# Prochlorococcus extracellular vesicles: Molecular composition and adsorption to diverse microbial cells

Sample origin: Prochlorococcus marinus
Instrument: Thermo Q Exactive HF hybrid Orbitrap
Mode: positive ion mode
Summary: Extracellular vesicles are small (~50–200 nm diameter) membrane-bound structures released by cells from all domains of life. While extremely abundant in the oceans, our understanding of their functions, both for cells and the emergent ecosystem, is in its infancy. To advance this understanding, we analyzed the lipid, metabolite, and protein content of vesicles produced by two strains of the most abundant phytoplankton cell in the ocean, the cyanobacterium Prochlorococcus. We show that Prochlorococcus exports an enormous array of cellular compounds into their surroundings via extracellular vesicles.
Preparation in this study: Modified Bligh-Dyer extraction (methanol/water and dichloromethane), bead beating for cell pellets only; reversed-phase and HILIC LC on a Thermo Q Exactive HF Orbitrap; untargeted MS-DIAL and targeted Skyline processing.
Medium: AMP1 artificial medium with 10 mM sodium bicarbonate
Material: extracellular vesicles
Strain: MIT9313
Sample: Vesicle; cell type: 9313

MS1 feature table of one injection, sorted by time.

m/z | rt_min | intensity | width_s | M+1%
553.443 | 1.93 | 2.1e5 | 10 | 45
749.521 | 1.93 | 1.8e5 | 5 | -
748.592 | 1.93 | 1.7e5 | 7 | 52
539.467 | 1.93 | 1.6e5 | 6 | -
272.185 | 1.93 | 1.3e5 | 6 | -
740.478 | 1.93 | 1.3e5 | 9 | -
351.268 | 1.93 | 1.1e5 | 5 | -
570.473 | 1.93 | 1.0e5 | 8 | -
742.545 | 1.93 | 9.6e4 | 6 | -
745.484 | 1.93 | 9.2e4 | 8 | -
284.715 | 1.93 | 7.5e4 | 9 | -
753.545 | 1.93 | 6.5e4 | 6 | -
701.519 | 1.93 | 6.5e4 | 5 | -
352.321 | 1.93 | 6.3e4 | 50 | -
312.326 | 1.93 | 5.4e4 | 5 | -
249.185 | 1.93 | 5.3e4 | 52 | -
535.436 | 1.94 | 5.5e5 | 6 | -
354.337 | 1.94 | 3.7e5 | 6 | 26
338.342 | 1.94 | 3.4e5 | 22 | 29
376.259 | 1.94 | 3.4e5 | 6 | 21
735.466 | 1.94 | 3.1e5 | 6 | 42
348.202 | 1.94 | 2.4e5 | 5 | -
697.487 | 1.94 | 2.3e5 | 7 | 45
750.537 | 1.94 | 2.2e5 | 6 | 75
730.510 | 1.94 | 1.8e5 | 6 | 38
741.494 | 1.94 | 1.7e5 | 8 | 48
699.504 | 1.94 | 1.6e5 | 5 | -
765.514 | 1.94 | 1.5e5 | 6 | -
714.515 | 1.94 | 1.5e5 | 6 | -
695.471 | 1.94 | 1.2e5 | 6 | -
376.319 | 1.94 | 1.0e5 | 24 | -
755.491 | 1.94 | 9.0e4 | 7 | -
353.157 | 1.94 | 7.4e4 | 5 | -
551.428 | 1.94 | 6.9e4 | 8 | -
275.104 | 1.94 | 6.6e4 | 6 | -
325.237 | 1.94 | 6.5e4 | 5 | -
773.552 | 1.94 | 6.2e4 | 6 | -
284.295 | 1.94 | 6.0e4 | 4 | -
751.460 | 1.94 | 4.6e4 | 4 | -
304.175 | 1.96 | 4.5e5 | 6 | 16
748.522 | 1.96 | 1.7e5 | 6 | -
309.131 | 1.96 | 1.7e5 | 7 | -
253.059 | 1.96 | 4.1e4 | 12 | -
586.289 | 1.98 | 5.5e4 | 4 | -
344.243 | 1.99 | 1.7e5 | 6 | -
269.211 | 1.99 | 8.4e4 | 18 | -
398.241 | 1.99 | 8.3e4 | 8 | -
284.141 | 1.99 | 8.2e4 | 4 | -
414.215 | 1.99 | 7.6e4 | 8 | -
165.071 | 1.99 | 4.6e4 | 25 | -
141.547 | 1.99 | 4.1e4 | 7 | -
404.207 | 2.01 | 5.2e5 | 7 | 16
387.180 | 2.01 | 5.2e5 | 6 | 25
527.287 | 2.01 | 2.6e5 | 7 | 36
316.321 | 2.01 | 2.4e5 | 13 | 24
432.238 | 2.01 | 1.5e5 | 8 | -
448.233 | 2.01 | 1.4e5 | 6 | -
330.227 | 2.01 | 9.7e4 | 6 | -
409.162 | 2.01 | 9.3e4 | 6 | -
220.170 | 2.01 | 8.0e4 | 437 | -
267.195 | 2.01 | 7.5e4 | 33 | -
300.181 | 2.01 | 6.4e4 | 7 | -
213.123 | 2.01 | 4.9e4 | 26 | -
155.093 | 2.01 | 4.7e4 | 20 | -
109.102 | 2.01 | 4.3e4 | 13 | -
91.051 | 2.01 | 4.2e4 | 9 | -
195.149 | 2.01 | 3.9e4 | 7 | -
265.196 | 2.02 | 1.9e5 | 7 | 29
332.170 | 2.02 | 1.4e5 | 7 | -
425.136 | 2.02 | 1.3e5 | 7 | -
105.070 | 2.02 | 8.1e4 | 9 | -
158.027 | 2.02 | 5.4e4 | 8 | -
267.122 | 2.02 | 4.7e4 | 5 | -
116.071 | 2.02 | 4.6e4 | 13 | -
120.081 | 2.02 | 4.4e4 | 28 | -
98.061 | 2.02 | 3.9e4 | 8 | -
485.359 | 2.04 | 2.9e5 | 8 | 29
227.128 | 2.04 | 6.7e4 | 4 | -
140.011 | 2.04 | 4.0e4 | 5 | -
261.110 | 2.05 | 2.5e5 | 5 | -
231.116 | 2.05 | 1.1e5 | 15 | -
163.076 | 2.05 | 6.9e4 | 17 | -
364.197 | 2.05 | 6.3e4 | 4 | -
164.082 | 2.05 | 4.3e4 | 8 | -
181.122 | 2.05 | 4.2e4 | 7 | -
182.129 | 2.05 | 4.1e4 | 14 | -
156.042 | 2.07 | 2.5e5 | 69 | -
140.068 | 2.07 | 1.8e5 | 162 | -
192.138 | 2.07 | 1.4e5 | 9 | -
104.107 | 2.07 | 1.0e5 | 12 | -
292.202 | 2.07 | 1.0e5 | 4 | -
324.202 | 2.07 | 6.5e4 | 10 | -
216.085 | 2.07 | 6.4e4 | 13 | -
188.958 | 2.07 | 6.0e4 | 35 | -
181.014 | 2.07 | 5.5e4 | 51 | -
86.097 | 2.07 | 5.5e4 | 21 | -
247.166 | 2.07 | 4.1e4 | 5 | -
84.081 | 2.07 | 3.8e4 | 6 | -
360.202 | 2.09 | 3.9e5 | 8 | 21
253.105 | 2.09 | 1.1e5 | 6 | -
190.957 | 2.09 | 4.9e4 | 38 | -
113.060 | 2.11 | 4.3e5 | 7 | -
280.176 | 2.11 | 3.0e5 | 6 | -
263.149 | 2.11 | 2.1e5 | 5 | -
285.131 | 2.11 | 1.7e5 | 8 | -
239.089 | 2.11 | 1.0e5 | 6 | -
169.122 | 2.11 | 6.4e4 | 9 | -
344.170 | 2.11 | 6.1e4 | 4 | -
112.062 | 2.11 | 5.3e4 | 25 | -
200.968 | 2.11 | 4.7e4 | 14 | -
269.035 | 2.11 | 3.8e4 | 8 | -
880.599 | 2.12 | 3.6e5 | 7 | 52
296.045 | 2.12 | 3.2e5 | 21 | -
119.082 | 2.12 | 3.1e5 | 11 | -
241.105 | 2.12 | 2.6e5 | 5 | -
207.018 | 2.12 | 2.5e5 | 117 | -
887.571 | 2.12 | 2.4e5 | 8 | 60
236.149 | 2.12 | 1.4e5 | 5 | -
193.002 | 2.12 | 1.3e5 | 89 | -
441.152 | 2.12 | 1.3e5 | 8 | -
219.123 | 2.12 | 1.2e5 | 5 | -
214.984 | 2.12 | 9.9e4 | 41 | -
209.013 | 2.12 | 9.6e4 | 88 | -
885.555 | 2.12 | 9.5e4 | 8 | -
207.159 | 2.12 | 8.4e4 | 5 | -
140.682 | 2.12 | 6.9e4 | 75 | -
187.127 | 2.12 | 6.6e4 | 25 | -
141.547 | 2.12 | 6.3e4 | 65 | -
194.997 | 2.12 | 6.0e4 | 74 | -
346.223 | 2.12 | 5.8e4 | 10 | -
332.207 | 2.12 | 4.8e4 | 10 | -
168.946 | 2.14 | 4.8e5 | 26 | -
274.910 | 2.14 | 2.6e5 | 27 | -
878.584 | 2.14 | 1.6e5 | 8 | 48
419.189 | 2.14 | 1.4e5 | 5 | -
436.152 | 2.14 | 9.9e4 | 25 | -
477.231 | 2.14 | 7.2e4 | 6 | -
435.163 | 2.14 | 7.0e4 | 4 | -
359.167 | 2.14 | 6.9e4 | 5 | -
372.223 | 2.14 | 6.9e4 | 4 | -
252.025 | 2.14 | 6.5e4 | 62 | -
401.160 | 2.14 | 6.4e4 | 6 | -
362.023 | 2.14 | 5.6e4 | 23 | -
234.918 | 2.15 | 5.0e5 | 24 | -
163.133 | 2.15 | 2.9e5 | 7 | -
225.196 | 2.15 | 2.8e5 | 9 | -
107.967 | 2.15 | 2.5e5 | 44 | -
250.892 | 2.15 | 1.7e5 | 33 | -
233.079 | 2.15 | 1.6e5 | 7 | -
318.191 | 2.15 | 1.2e5 | 9 | -
419.170 | 2.15 | 1.1e5 | 9 | -
253.924 | 2.15 | 1.0e5 | 39 | -
319.895 | 2.15 | 1.0e5 | 41 | -
340.882 | 2.15 | 8.8e4 | 28 | -
328.197 | 2.15 | 7.6e4 | 4 | -
169.980 | 2.15 | 7.5e4 | 35 | -
283.116 | 2.15 | 6.5e4 | 9 | -
414.234 | 2.15 | 6.4e4 | 4 | -
213.931 | 2.15 | 6.3e4 | 32 | -
226.904 | 2.15 | 5.8e4 | 61 | -
357.152 | 2.15 | 5.3e4 | 6 | -
326.900 | 2.15 | 4.9e4 | 26 | -
180.159 | 2.15 | 4.8e4 | 5 | -
380.875 | 2.15 | 4.8e4 | 23 | -
115.123 | 2.15 | 4.6e4 | 35 | -
359.888 | 2.15 | 4.2e4 | 23 | -
417.210 | 2.15 | 4.0e4 | 5 | -
216.979 | 2.15 | 3.9e4 | 8 | -
365.301 | 2.17 | 3.3e5 | 9 | 20
272.970 | 2.17 | 3.1e5 | 48 | -
251.185 | 2.17 | 2.5e5 | 6 | -
273.167 | 2.17 | 2.3e5 | 8 | -
185.115 | 2.17 | 2.2e5 | 5 | -
345.152 | 2.17 | 1.6e5 | 6 | -
403.194 | 2.17 | 1.6e5 | 7 | -
212.033 | 2.17 | 1.5e5 | 75 | -
184.920 | 2.17 | 1.4e5 | 39 | -
288.944 | 2.17 | 1.2e5 | 42 | -
256.059 | 2.17 | 1.2e5 | 82 | -
329.121 | 2.17 | 1.1e5 | 6 | -
146.925 | 2.17 | 1.1e5 | 40 | -
147.959 | 2.17 | 1.0e5 | 40 | -
290.884 | 2.17 | 1.0e5 | 33 | -
361.126 | 2.17 | 8.9e4 | 5 | -
208.939 | 2.17 | 7.8e4 | 19 | -
296.918 | 2.17 | 6.7e4 | 32 | -
361.184 | 2.17 | 6.6e4 | 6 | -
318.900 | 2.17 | 6.5e4 | 31 | -
421.173 | 2.17 | 6.5e4 | 68 | -
96.922 | 2.17 | 5.3e4 | 26 | -
356.856 | 2.17 | 5.1e4 | 14 | -
335.869 | 2.17 | 4.7e4 | 25 | -
266.866 | 2.17 | 4.6e4 | 24 | -
97.065 | 2.17 | 4.5e4 | 20 | -
292.876 | 2.17 | 4.5e4 | 14 | -
139.050 | 2.17 | 4.5e4 | 8 | -
220.133 | 2.17 | 4.5e4 | 6 | -
357.099 | 2.17 | 4.3e4 | 7 | -
274.936 | 2.17 | 3.9e4 | 23 | -
82.946 | 2.17 | 3.8e4 | 13 | -
284.171 | 2.18 | 9.5e4 | 5 | -
202.975 | 2.18 | 7.1e4 | 10 | -
294.952 | 2.18 | 6.9e4 | 40 | -
186.912 | 2.18 | 6.3e4 | 35 | -
398.239 | 2.18 | 5.4e4 | 6 | -
368.229 | 2.18 | 5.3e4 | 5 | -
124.041 | 2.18 | 5.1e4 | 50 | -
123.081 | 2.18 | 4.8e4 | 6 | -
207.124 | 2.18 | 4.8e4 | 12 | -
197.117 | 2.18 | 4.7e4 | 9 | -
287.147 | 2.18 | 4.7e4 | 6 | -
205.109 | 2.18 | 3.8e4 | 16 | -
329.157 | 2.20 | 1.5e5 | 8 | -
384.223 | 2.20 | 9.8e4 | 7 | -
324.166 | 2.20 | 6.6e4 | 6 | -
345.132 | 2.20 | 5.2e4 | 5 | -
200.165 | 2.20 | 4.7e4 | 7 | -
183.154 | 2.20 | 4.4e4 | 5 | -
341.157 | 2.20 | 4.0e4 | 4 | -
538.164 | 2.20 | 3.8e4 | 25 | -
148.993 | 2.22 | 1.7e5 | 62 | -
240.144 | 2.22 | 1.2e5 | 9 | -
245.100 | 2.22 | 7.6e4 | 4 | -
166.975 | 2.22 | 6.9e4 | 75 | -
222.149 | 2.22 | 4.6e4 | 13 | -
208.002 | 2.22 | 4.2e4 | 25 | -
266.007 | 2.22 | 3.8e4 | 6 | -
516.302 | 2.23 | 6.1e4 | 6 | -
179.064 | 2.25 | 6.7e4 | 77 | -
99.092 | 2.27 | 2.3e5 | 6 | -
216.196 | 2.27 | 2.2e5 | 8 | -
198.185 | 2.27 | 1.6e5 | 13 | -
385.343 | 2.27 | 8.3e4 | 9 | -
565.272 | 2.27 | 5.2e4 | 12 | -
814.560 | 2.27 | 4.8e4 | 7 | -
174.149 | 2.27 | 4.1e4 | 5 | -
226.180 | 2.28 | 3.2e5 | 14 | 15
244.191 | 2.28 | 1.6e5 | 9 | -
201.073 | 2.28 | 1.2e5 | 6 | -
209.139 | 2.28 | 5.7e4 | 4 | -
106.066 | 2.28 | 4.3e4 | 24 | -
266.173 | 2.30 | 1.3e5 | 7 | -
472.276 | 2.30 | 1.3e5 | 8 | -
304.285 | 2.30 | 5.7e4 | 21 | -
123.941 | 2.30 | 5.6e4 | 38 | -
91.051 | 2.30 | 4.2e4 | 24 | -
165.071 | 2.30 | 3.9e4 | 13 | -
240.171 | 2.30 | 3.7e4 | 8 | -
215.125 | 2.31 | 1.7e5 | 8 | -
402.233 | 2.31 | 9.7e4 | 7 | -
193.144 | 2.31 | 6.2e4 | 5 | -
439.137 | 2.31 | 4.7e4 | 4 | -
434.181 | 2.33 | 1.5e5 | 7 | -
417.155 | 2.33 | 1.1e5 | 7 | -
520.333 | 2.33 | 1.0e5 | 6 | -
259.115 | 2.33 | 3.7e4 | 5 | -
476.307 | 2.35 | 3.5e5 | 6 | 24
428.249 | 2.35 | 2.1e5 | 7 | -
441.333 | 2.35 | 1.7e5 | 8 | 33
358.207 | 2.35 | 1.6e5 | 6 | -
218.175 | 2.35 | 1.1e5 | 7 | -
309.254 | 2.35 | 9.8e4 | 8 | -
215.077 | 2.35 | 5.8e4 | 80 | -
478.208 | 2.35 | 5.8e4 | 5 | -
535.235 | 2.35 | 5.2e4 | 10 | -
481.262 | 2.35 | 4.1e4 | 4 | -
265.189 | 2.36 | 3.0e5 | 44 | -
191.031 | 2.36 | 1.5e5 | 6 | -
205.079 | 2.36 | 5.3e4 | 7 | -
497.236 | 2.36 | 4.3e4 | 5 | -
341.037 | 2.36 | 3.7e4 | 25 | -
286.165 | 2.38 | 4.7e5 | 7 | 16
172.133 | 2.38 | 1.7e5 | 8 | -
140.959 | 2.38 | 4.0e4 | 19 | -
314.181 | 2.40 | 2.2e5 | 7 | -
371.228 | 2.40 | 2.0e5 | 6 | -
437.236 | 2.40 | 1.8e5 | 7 | -
335.978 | 2.40 | 1.6e5 | 44 | -
453.210 | 2.40 | 1.5e5 | 7 | -
258.170 | 2.40 | 1.2e5 | 35 | -
281.163 | 2.40 | 9.8e4 | 30 | -
319.137 | 2.40 | 9.6e4 | 4 | -
208.170 | 2.40 | 6.6e4 | 44 | -
310.926 | 2.40 | 5.3e4 | 34 | -
313.996 | 2.41 | 5.0e5 | 77 | -
266.223 | 2.41 | 4.6e5 | 55 | 15
393.209 | 2.41 | 4.1e5 | 5 | 22
409.184 | 2.41 | 3.0e5 | 6 | -
167.154 | 2.41 | 1.2e5 | 501 | -
295.238 | 2.41 | 1.1e5 | 9 | -
300.181 | 2.41 | 9.4e4 | 7 | -
288.181 | 2.41 | 8.2e4 | 12 | -
351.952 | 2.41 | 6.0e4 | 42 | -
162.900 | 2.41 | 4.6e4 | 26 | -
181.134 | 2.41 | 4.1e4 | 19 | -
180.138 | 2.41 | 4.1e4 | 19 | -
184.108 | 2.41 | 4.0e4 | 25 | -
84.081 | 2.41 | 4.0e4 | 12 | -
365.157 | 2.43 | 4.6e5 | 7 | 21
384.223 | 2.43 | 1.9e5 | 7 | -
272.186 | 2.43 | 1.1e5 | 8 | -
293.222 | 2.43 | 5.6e4 | 12 | -
532.203 | 2.43 | 3.7e4 | 16 | -
229.191 | 2.44 | 2.5e5 | 108 | -
251.173 | 2.44 | 1.2e5 | 46 | -
181.122 | 2.44 | 1.0e5 | 9 | -
163.123 | 2.44 | 8.6e4 | 12 | -
124.041 | 2.44 | 4.2e4 | 19 | -
270.155 | 2.46 | 1.4e5 | 6 | -
235.118 | 2.46 | 1.3e5 | 6 | -
212.164 | 2.46 | 1.2e5 | 49 | -
253.128 | 2.46 | 6.3e4 | 5 | -
201.110 | 2.46 | 3.8e4 | 5 | -
281.222 | 2.48 | 2.3e5 | 9 | 16
139.123 | 2.48 | 2.1e5 | 155 | -
245.186 | 2.48 | 1.4e5 | 121 | -
275.110 | 2.48 | 1.1e5 | 7 | -
210.197 | 2.48 | 8.7e4 | 84 | -
365.136 | 2.48 | 4.8e4 | 36 | -
144.113 | 2.48 | 3.9e4 | 7 | -
186.113 | 2.48 | 3.8e4 | 6 | -
156.138 | 2.49 | 1.4e5 | 64 | -
134.064 | 2.49 | 1.3e5 | 11 | -
252.207 | 2.49 | 1.0e5 | 56 | -
345.152 | 2.49 | 5.3e4 | 5 | -
250.165 | 2.49 | 4.9e4 | 5 | -
292.876 | 2.49 | 4.6e4 | 13 | -
155.093 | 2.49 | 4.2e4 | 10 | -
163.076 | 2.49 | 4.0e4 | 7 | -
340.197 | 2.51 | 1.2e5 | 11 | -
253.140 | 2.51 | 5.9e4 | 13 | -
244.002 | 2.52 | 6.9e4 | 28 | -
238.119 | 2.52 | 4.6e4 | 23 | -
230.140 | 2.54 | 2.5e5 | 52 | 15
215.175 | 2.54 | 1.0e5 | 8 | -
116.071 | 2.54 | 9.3e4 | 7 | -
340.183 | 2.54 | 6.7e4 | 6 | -
140.107 | 2.54 | 5.3e4 | 89 | -
191.092 | 2.56 | 2.2e5 | 5 | -
231.084 | 2.56 | 2.2e5 | 6 | -
226.128 | 2.56 | 7.4e4 | 5 | -
534.312 | 2.56 | 5.2e4 | 5 | -
98.080 | 2.56 | 3.9e4 | 20 | -
267.207 | 2.57 | 1.7e5 | 7 | -
237.158 | 2.57 | 5.0e4 | 9 | -
82.946 | 2.57 | 4.2e4 | 12 | -
246.206 | 2.59 | 3.1e5 | 9 | 14
467.160 | 2.59 | 1.6e5 | 9 | -
490.286 | 2.59 | 9.9e4 | 6 | -
484.186 | 2.59 | 9.6e4 | 10 | -
238.191 | 2.59 | 6.0e4 | 45 | -
120.081 | 2.59 | 4.5e4 | 76 | -
489.142 | 2.59 | 4.0e4 | 4 | -
242.079 | 2.60 | 2.5e5 | 5 | -
244.035 | 2.60 | 2.5e5 | 5 | -
203.008 | 2.60 | 1.7e5 | 5 | -
239.079 | 2.60 | 1.5e5 | 4 | -
226.084 | 2.60 | 1.3e5 | 4 | -
213.066 | 2.60 | 5.9e4 | 9 | -
133.086 | 2.62 | 4.8e5 | 6 | -
177.112 | 2.62 | 3.1e5 | 5 | -
301.126 | 2.62 | 2.6e5 | 5 | -
296.170 | 2.62 | 1.6e5 | 11 | -
174.113 | 2.62 | 1.3e5 | 7 | -
201.160 | 2.62 | 8.1e4 | 8 | -
189.114 | 2.62 | 7.5e4 | 18 | -
107.071 | 2.62 | 6.1e4 | 6 | -
176.128 | 2.62 | 5.2e4 | 5 | -
167.118 | 2.62 | 4.7e4 | 45 | -
188.128 | 2.64 | 4.6e5 | 5 | -
446.260 | 2.64 | 3.8e5 | 5 | -
208.154 | 2.64 | 2.7e5 | 5 | -
402.233 | 2.64 | 2.0e5 | 4 | -
261.121 | 2.64 | 1.8e5 | 5 | -
307.115 | 2.64 | 1.6e5 | 5 | -
89.060 | 2.64 | 1.6e5 | 7 | -
133.076 | 2.64 | 1.2e5 | 7 | -
126.092 | 2.64 | 1.1e5 | 7 | -
175.108 | 2.64 | 1.0e5 | 5 | -
128.107 | 2.64 | 9.8e4 | 15 | -
264.145 | 2.64 | 8.9e4 | 5 | -
204.123 | 2.64 | 7.7e4 | 7 | -
158.118 | 2.64 | 7.2e4 | 45 | -
279.144 | 2.64 | 6.6e4 | 4 | -
144.102 | 2.64 | 6.6e4 | 24 | -
124.076 | 2.64 | 6.3e4 | 33 | -
184.133 | 2.64 | 5.6e4 | 8 | -
138.092 | 2.64 | 5.5e4 | 23 | -
183.149 | 2.64 | 3.9e4 | 7 | -
402.212 | 2.65 | 3.7e5 | 4 | -
210.160 | 2.65 | 3.1e5 | 4 | -
358.207 | 2.65 | 2.4e5 | 4 | -
187.144 | 2.65 | 2.4e5 | 4 | -
314.181 | 2.65 | 2.2e5 | 4 | -
211.144 | 2.65 | 2.1e5 | 4 | -
102.092 | 2.65 | 2.0e5 | 10 | -
170.117 | 2.65 | 1.9e5 | 6 | -
371.363 | 2.65 | 1.7e5 | 5 | -
209.126 | 2.65 | 1.5e5 | 4 | -
279.207 | 2.65 | 1.3e5 | 6 | -
